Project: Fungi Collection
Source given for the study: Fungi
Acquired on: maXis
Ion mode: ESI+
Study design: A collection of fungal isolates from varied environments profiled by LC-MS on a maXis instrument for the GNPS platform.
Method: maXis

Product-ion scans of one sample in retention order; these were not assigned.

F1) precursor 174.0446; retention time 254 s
{116.0046 (10000) 107.0005 (5845) 146.0047 (5425) 136.9995 (3777) 97.9943 (2410) 125.0148 (1954) 108.9846 (794) 99.9803 (744) 89.9786 (466) 117.0015 (422) 147.0027 (378) 134.9824 (367)}

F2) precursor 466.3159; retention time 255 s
{412.2849 (10000) 430.2897 (5361) 413.2818 (2869) 337.2522 (2634) 431.3011 (1655) 213.1639 (1493) 319.2355 (1396) 448.2993 (1337) 209.1286 (1262) 227.1464 (1205) 225.1635 (1155) 185.1257 (1131) 199.1448 (971) 157.1006 (932) 201.1603 (911) 145.0974 (894) 338.2573 (822) 107.0838 (748) 295.2069 (748) 159.1122 (730) 105.0680 (720) 187.1519 (684) 161.1352 (617) 210.1400 (599) 171.1203 (592) 320.2449 (557) 309.2598 (542) 131.0843 (539)}

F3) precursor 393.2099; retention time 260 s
{177.0883 (10000) 283.1493 (5762) 207.0995 (4492) 284.1575 (2019) 178.0876 (1158) 359.2001 (906) 208.1003 (851) 360.2054 (526) 193.1131 (427) 277.2193 (409) 254.1385 (390) 336.1611 (366) 214.1219 (356) 253.1349 (341) 147.1160 (295) 329.1893 (292) 361.1855 (246) 355.1155 (234) 148.0464 (218) 329.1596 (215) 150.0762 (203)}

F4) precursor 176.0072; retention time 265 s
{116.0055 (10000) 146.0060 (8364) 106.9989 (6147) 137.0008 (5933) 97.9942 (4644) 117.0070 (1962) 137.9999 (1895) 125.0098 (1393) 99.9858 (1367) 98.9911 (1106) 147.0035 (1035) 107.9974 (763) 148.0013 (727) 119.9156 (656) 90.9810 (420) 126.0124 (410) 138.9917 (389) 118.0000 (379) 159.0208 (369) 108.9954 (363) 100.9973 (328)}

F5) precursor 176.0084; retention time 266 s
{116.0043 (10000) 146.0067 (7329) 97.9941 (6226) 137.0010 (6206) 106.9994 (5942) 125.0106 (1699) 137.9978 (1527) 98.9920 (1078) 117.0026 (1019) 147.0034 (999) 107.9978 (995) 90.9789 (791) 118.0021 (743) 148.0061 (549) 98.0374 (387) 108.9979 (377) 155.0164 (287) 109.9868 (276) 139.0008 (262) 89.9808 (249) 99.9793 (249) 100.9917 (249) 139.9983 (242) 137.0797 (231)}

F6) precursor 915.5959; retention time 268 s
{469.2902 (10000) 470.2871 (4592) 471.3025 (3066) 467.2755 (1100) 471.2633 (780) 915.5973 (563) 466.1947 (555) 468.2589 (546)}

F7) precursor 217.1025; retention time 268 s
{146.0072 (10000) 136.9984 (6821) 116.0041 (4922) 106.9983 (2502) 97.9928 (2421) 147.0036 (2413) 176.0118 (2317) 117.0021 (1660) 125.0119 (1624) 177.0021 (1357) 217.1033 (1270) 107.9980 (1218) 139.0012 (1085) 118.0040 (1077) 148.0007 (1063) 137.9960 (1011) 108.9923 (981) 140.9993 (967) 98.9796 (671) 100.9823 (649) 98.9934 (612) 99.9886 (561) 122.9995 (554) 159.0021 (554) 90.9782 (531) 140.0039 (502)}

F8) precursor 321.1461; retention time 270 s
{162.9726 (10000) 180.9854 (3691) 240.9854 (3171) 241.9881 (1434) 321.1461 (1370) 163.9820 (1338) 182.9826 (1261) 199.0015 (849) 164.9769 (836) 242.9924 (791) 181.9916 (720) 260.0251 (720) 282.1358 (617) 162.0818 (611) 259.0049 (592) 199.1047 (585) 155.0759 (572) 291.1327 (547) 251.1591 (527) 199.9978 (515) 273.1299 (502) 112.9929 (495) 216.1211 (489) 243.1102 (489) 181.0475 (482) 198.9801 (476) 245.0809 (476) 183.9723 (457)}

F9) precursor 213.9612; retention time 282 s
{146.0073 (10000) 137.0007 (6479) 116.0041 (4897) 106.9993 (2886) 97.9947 (2172) 147.0063 (1892) 176.0071 (1355) 98.9867 (884) 137.9983 (853) 90.9855 (538) 107.9959 (486) 137.0999 (439) 117.0024 (409) 108.9970 (357) 124.9958 (357)}

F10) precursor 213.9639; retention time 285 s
{146.0069 (10000) 137.0001 (9985) 116.0065 (7246) 106.9989 (7080) 97.9936 (3074) 138.0000 (2871) 176.0076 (2812) 147.0054 (1766) 108.9899 (1342) 90.9822 (1243) 117.0008 (1235) 107.9972 (867) 139.0019 (785) 125.0117 (736) 117.9862 (687) 177.0109 (573) 148.0070 (564)}

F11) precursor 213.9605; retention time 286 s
{146.0054 (10000) 136.9987 (8999) 116.0054 (4648) 176.0051 (3958) 106.9993 (3738) 147.0065 (3284) 97.9930 (2932) 137.9971 (1899) 177.0040 (1310) 118.9908 (980) 108.9951 (789) 125.0127 (689) 107.9894 (666) 136.9458 (559) 134.9817 (521)}

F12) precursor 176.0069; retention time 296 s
{116.0057 (10000) 106.9990 (8999) 136.9994 (8042) 146.0061 (7305) 97.9940 (4478) 125.0101 (2708) 138.0002 (2031) 107.9963 (1411) 147.0088 (1229) 117.0044 (1172) 118.0012 (986) 101.0048 (739) 138.9989 (646) 108.9951 (635) 98.9901 (497) 90.9879 (486) 126.0089 (459) 89.9806 (426) 119.9174 (418) 148.0028 (414) 99.9879 (306) 98.9834 (284) 136.9244 (254)}

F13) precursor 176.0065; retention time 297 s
{146.0055 (10000) 116.0042 (9355) 106.9995 (9131) 97.9939 (7627) 136.9994 (6772) 107.9979 (2639) 137.9992 (2595) 125.0098 (1830) 117.0010 (1487) 147.0062 (1080) 148.0051 (756) 126.0075 (717) 138.9993 (712) 108.9990 (692) 98.9896 (648) 99.9944 (520) 129.9915 (471) 140.0053 (407) 89.9708 (402) 136.8250 (402) 117.9934 (392) 139.0559 (373) 134.9758 (353) 90.9795 (338)}

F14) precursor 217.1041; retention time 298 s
{116.0067 (10000) 107.0002 (6377) 146.0058 (5674) 137.0004 (4751) 97.9966 (4377) 176.0094 (3218) 147.0054 (2297) 138.9956 (1550) 98.9913 (1318) 108.9961 (1219) 118.0039 (1210) 159.0122 (1194) 117.0023 (1152) 148.0046 (1152) 99.9794 (1045) 107.9995 (738) 140.0052 (721) 125.0123 (705) 90.9841 (688) 137.9945 (671) 118.9508 (572) 155.0098 (572) 140.9815 (539) 197.1160 (539) 143.8147 (531)}

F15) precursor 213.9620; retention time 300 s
{137.0015 (10000) 146.0062 (9756) 116.0057 (8799) 176.0083 (4141) 97.9950 (2423) 125.0107 (1971) 106.9990 (1733) 147.0042 (1567) 98.9957 (1212) 116.9995 (1212) 177.0084 (1053) 154.0151 (784) 107.9891 (649) 147.9993 (586) 139.0001 (570) 137.9964 (507)}

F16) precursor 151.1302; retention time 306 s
{135.1042 (10000) 151.1308 (4645) 134.0971 (3810) 136.1065 (2665) 109.0149 (1023) 122.0924 (983) 120.0713 (929) 138.0186 (861)}

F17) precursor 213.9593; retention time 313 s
{137.0008 (10000) 146.0062 (8604) 116.0045 (5483) 176.0051 (3110) 106.9963 (2091) 97.9918 (1793) 147.0068 (1622) 108.9908 (1541) 107.9999 (1086) 137.1744 (767) 98.9941 (737) 137.9996 (685) 125.0125 (662) 107.9854 (625) 107.9932 (603) 177.0037 (595) 154.0683 (558)}

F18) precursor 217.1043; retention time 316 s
{146.0067 (10000) 136.9989 (6553) 107.0000 (3794) 116.0048 (3599) 147.0047 (3254) 176.0090 (2507) 137.9975 (2212) 97.9922 (1926) 217.1063 (1641) 177.0086 (1278) 138.9951 (1261) 108.0013 (1211) 140.9982 (875) 118.0094 (833) 124.9964 (816) 108.9919 (740) 125.0140 (698) 116.9975 (690) 178.0012 (673) 90.9836 (605) 140.0092 (605) 126.0052 (589) 159.0042 (589) 201.0027 (580) 155.0146 (555)}

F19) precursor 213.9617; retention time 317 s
{146.0051 (10000) 137.0015 (5317) 176.0091 (3621) 116.0047 (3286) 97.9961 (1688) 146.9985 (1617) 107.0004 (1456) 125.0096 (1212) 108.9955 (928) 177.0059 (908) 137.9996 (831) 108.0003 (599) 136.8913 (561) 117.0033 (483) 90.9811 (451)}

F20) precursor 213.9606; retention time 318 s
{146.0076 (10000) 137.0012 (4741) 116.0042 (3923) 176.0052 (2140) 106.9966 (2085) 97.9934 (1384) 147.0063 (1243) 125.0052 (761) 107.9915 (745) 90.9773 (531) 145.9568 (498) 138.9951 (449) 117.0065 (443) 176.9995 (416) 98.9861 (394) 137.9964 (356)}

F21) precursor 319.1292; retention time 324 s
{162.9726 (10000) 240.9891 (8081) 180.9832 (3315) 163.9821 (2153) 242.0006 (1553) 164.9643 (1357) 242.9772 (1311) 241.9794 (827) 181.9918 (694) 167.9771 (554) 134.9730 (546) 198.9877 (546)}

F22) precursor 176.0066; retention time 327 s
{116.0053 (10000) 107.0004 (9541) 146.0058 (8086) 97.9941 (6489) 136.9993 (5703) 125.0119 (2220) 147.0051 (1349) 137.9921 (1171) 138.9989 (1159) 117.0000 (934) 98.9916 (905) 107.9981 (819) 117.9972 (519) 90.9855 (490) 99.9916 (479) 108.9958 (444) 100.9908 (415) 140.0093 (410) 138.9537 (369) 117.9827 (363)}

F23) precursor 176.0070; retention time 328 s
{116.0054 (10000) 106.9997 (8970) 146.0077 (7588) 97.9952 (4888) 137.0007 (4028) 147.0074 (2573) 125.0122 (1859) 118.0022 (1249) 107.9955 (1204) 98.9916 (1069) 138.0011 (959) 117.0024 (865) 108.9914 (745) 90.9807 (710) 138.9935 (649) 101.0050 (575) 89.9709 (445) 129.9902 (430) 99.9865 (375) 116.9679 (375) 137.9261 (350) 136.9120 (315)}

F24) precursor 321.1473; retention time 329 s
{162.9717 (10000) 240.9874 (5259) 180.9844 (4119) 163.9807 (2191) 242.9721 (1353) 182.9757 (1088) 198.9938 (964) 241.9919 (909) 245.0828 (847) 243.9979 (738) 166.9583 (731) 258.9937 (684) 164.9684 (668) 181.9873 (637) 243.9747 (544)}

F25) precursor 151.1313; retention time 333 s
{135.1049 (10000) 134.0895 (4244) 136.1035 (1459) 125.9908 (1365) 108.0161 (1163) 138.0180 (1163) 149.1171 (1000) 101.0142 (986)}

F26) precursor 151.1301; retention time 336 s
{135.1064 (10000) 134.0948 (3471) 139.0113 (1617) 138.0163 (1456) 122.0983 (933) 136.1076 (883) 120.0791 (784)}

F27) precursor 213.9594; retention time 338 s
{146.0070 (10000) 137.0018 (6577) 116.0028 (4463) 176.0050 (3271) 106.9999 (3044) 97.9942 (2391) 147.0020 (1410) 125.0112 (1279) 177.0063 (1068) 107.9951 (1010) 137.9990 (923) 117.0086 (596) 136.8381 (589) 155.0077 (567)}

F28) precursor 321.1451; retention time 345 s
{162.9724 (10000) 240.9869 (4001) 180.9812 (2527) 198.9913 (2406) 258.9951 (1490) 241.9862 (1278) 163.9769 (1248) 163.9574 (1097) 321.1411 (885) 164.9687 (870) 243.9901 (870) 182.9872 (854) 262.0135 (605) 166.9592 (552) 182.0027 (537)}

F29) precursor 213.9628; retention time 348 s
{146.0062 (10000) 137.0014 (6338) 116.0040 (3333) 176.0049 (3201) 107.0003 (2115) 97.9937 (1959) 147.0045 (1444) 137.9960 (1272) 108.9945 (671) 176.9945 (554) 125.0046 (531) 118.0020 (523) 125.0197 (523) 107.9990 (508) 134.9906 (500)}

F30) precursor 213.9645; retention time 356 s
{146.0079 (10000) 137.0012 (6636) 116.0043 (2991) 106.9992 (2820) 147.0065 (2118) 176.0066 (1842) 97.9961 (1782) 138.0017 (1290) 117.0030 (1059) 125.0136 (984) 177.0007 (574)}

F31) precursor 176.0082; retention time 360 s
{116.0048 (10000) 146.0052 (9619) 106.9997 (8228) 136.9987 (5254) 97.9942 (4612) 147.0048 (2484) 107.9986 (1908) 125.0094 (1527) 117.9993 (1482) 137.9939 (1337) 98.9902 (1287) 117.0012 (1047) 99.9895 (816) 90.9795 (786) 91.9853 (671) 101.0065 (616) 156.9622 (561) 148.0015 (516) 126.0058 (431) 139.0080 (411) 140.0112 (385) 89.9785 (381) 106.9089 (366)}

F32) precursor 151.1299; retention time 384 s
{135.1035 (10000) 134.0948 (7130) 151.1328 (5428) 136.1093 (2684) 120.0826 (2231) 108.0160 (1139)}

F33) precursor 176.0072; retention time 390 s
{116.0047 (10000) 146.0069 (8530) 137.0014 (7578) 106.9997 (6719) 97.9939 (3247) 125.0093 (1573) 147.0027 (1054) 137.9949 (1025) 107.9983 (784) 117.0028 (529) 127.0072 (468) 98.9890 (463) 126.0059 (444) 108.9931 (411) 118.0006 (383) 140.8940 (383) 140.0124 (378) 101.0016 (359) 138.9605 (340)}

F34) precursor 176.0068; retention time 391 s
{116.0053 (10000) 136.9997 (8008) 106.9996 (6558) 146.0060 (5513) 97.9927 (3506) 147.0068 (2451) 117.0066 (1875) 137.9977 (1870) 125.0124 (1318) 101.0010 (742) 107.9940 (704) 118.0031 (680) 140.0014 (676) 99.9880 (635) 98.9911 (622) 138.9915 (610) 108.9931 (598) 90.9825 (515) 129.9926 (363) 148.0011 (359) 137.8876 (342) 89.9715 (305) 152.9580 (280)}

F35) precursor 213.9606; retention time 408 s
{146.0068 (10000) 137.0010 (5508) 116.0055 (4075) 106.9975 (3892) 137.9923 (2644) 176.0060 (1538) 117.9964 (1099) 147.0088 (1042) 177.0036 (865) 97.9971 (730) 108.9930 (588) 138.9993 (588) 117.0041 (574) 98.9902 (496) 125.0046 (468)}

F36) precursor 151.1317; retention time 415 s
{135.1039 (10000) 151.1295 (5056) 134.0909 (4753) 120.0860 (2346) 125.0630 (1831) 136.1002 (1643) 126.8514 (1029)}

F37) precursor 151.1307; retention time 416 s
{135.1028 (10000) 134.0939 (3173) 151.1313 (2472) 120.0775 (1402) 136.1043 (1349) 121.0830 (728) 93.0746 (567)}

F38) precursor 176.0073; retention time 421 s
{116.0052 (10000) 146.0075 (9253) 137.0014 (6899) 97.9948 (5210) 106.9987 (4336) 125.0114 (2722) 137.9935 (1885) 98.9908 (1487) 147.0021 (1349) 117.0007 (1240) 107.9968 (1126) 90.9862 (981) 148.0015 (843) 89.9791 (524) 108.9993 (512) 139.0054 (494) 99.9907 (457)}

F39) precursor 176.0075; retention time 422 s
{106.9976 (10000) 116.0046 (9971) 146.0061 (9902) 97.9944 (6572) 136.9988 (5903) 147.0020 (2189) 108.0004 (1444) 125.0069 (1223) 98.9919 (1201) 137.9950 (1178) 117.0039 (1140) 108.9912 (1057) 100.9925 (934) 118.0017 (699) 126.0074 (654) 108.9778 (616) 89.9772 (555) 139.0034 (494)}

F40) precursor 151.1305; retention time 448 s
{135.1044 (10000) 134.0961 (4927) 136.1057 (2128) 151.1310 (2106) 120.0817 (1237) 121.0850 (764) 118.0687 (627) 131.9941 (577) 149.1258 (462) 137.1054 (445) 107.0697 (424) 122.0999 (390) 94.0699 (374) 138.0097 (352)}

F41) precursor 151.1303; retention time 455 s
{135.1041 (10000) 134.0954 (4802) 151.1332 (3596) 136.1054 (2480) 121.0777 (1070) 134.9421 (763) 120.0769 (504)}

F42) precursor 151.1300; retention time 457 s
{135.1036 (10000) 134.0958 (3049) 151.1311 (2188) 136.1068 (1290) 120.0758 (873) 94.0719 (527) 91.0523 (485) 135.0595 (480) 107.0699 (426) 138.0226 (367) 106.0648 (346) 137.1155 (270)}

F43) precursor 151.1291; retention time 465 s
{135.1044 (10000) 134.0968 (3404) 151.1301 (2723) 136.1078 (1603) 120.0824 (1201) 121.0782 (842) 122.0861 (576) 139.0191 (427)}

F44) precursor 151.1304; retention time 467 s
{135.1043 (10000) 134.0963 (3378) 151.1274 (2278) 120.0835 (1597) 136.1016 (1419) 148.1076 (525) 121.0841 (447) 122.0643 (391)}

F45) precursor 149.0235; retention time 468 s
{135.1032 (10000) 134.0957 (2776) 136.1094 (827) 120.0827 (745) 107.0707 (590) 138.0173 (350) 116.9934 (343) 93.0612 (316) 133.9607 (292) 123.9592 (285) 121.0880 (251) 122.0910 (237) 105.9532 (233)}

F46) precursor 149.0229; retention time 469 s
{135.1043 (10000) 134.0966 (2988) 120.0845 (764) 149.0233 (752) 136.1107 (715) 129.0123 (574) 107.9897 (497) 121.0330 (497) 122.0907 (449) 123.9687 (441) 91.0107 (396) 138.0156 (295)}

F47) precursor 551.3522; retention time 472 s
{551.3560 (10000) 171.0628 (1289) 186.0889 (550) 287.1349 (405) 156.0820 (398)}

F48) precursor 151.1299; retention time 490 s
{135.1048 (10000) 134.0968 (2476) 151.1278 (1727) 120.0795 (982) 136.1059 (972) 122.1024 (357) 118.0599 (336) 106.0665 (320) 149.1266 (281) 138.0185 (234) 148.0989 (208) 130.0100 (201)}

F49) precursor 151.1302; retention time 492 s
{135.1029 (10000) 134.0959 (3622) 120.0819 (2239) 136.1074 (1889) 151.1311 (1388) 107.0733 (605) 121.0874 (393) 95.9966 (295) 90.0049 (286) 148.1131 (237) 122.0938 (233) 99.0052 (230) 149.1102 (209) 122.0630 (203)}

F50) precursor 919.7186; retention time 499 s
{789.9990 (10000) 789.9561 (4902) 453.9534 (4077) 184.0555 (3252)}

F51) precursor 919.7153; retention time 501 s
{789.9238 (10000) 677.9411 (7988) 790.0381 (5562) 917.7307 (5205)}
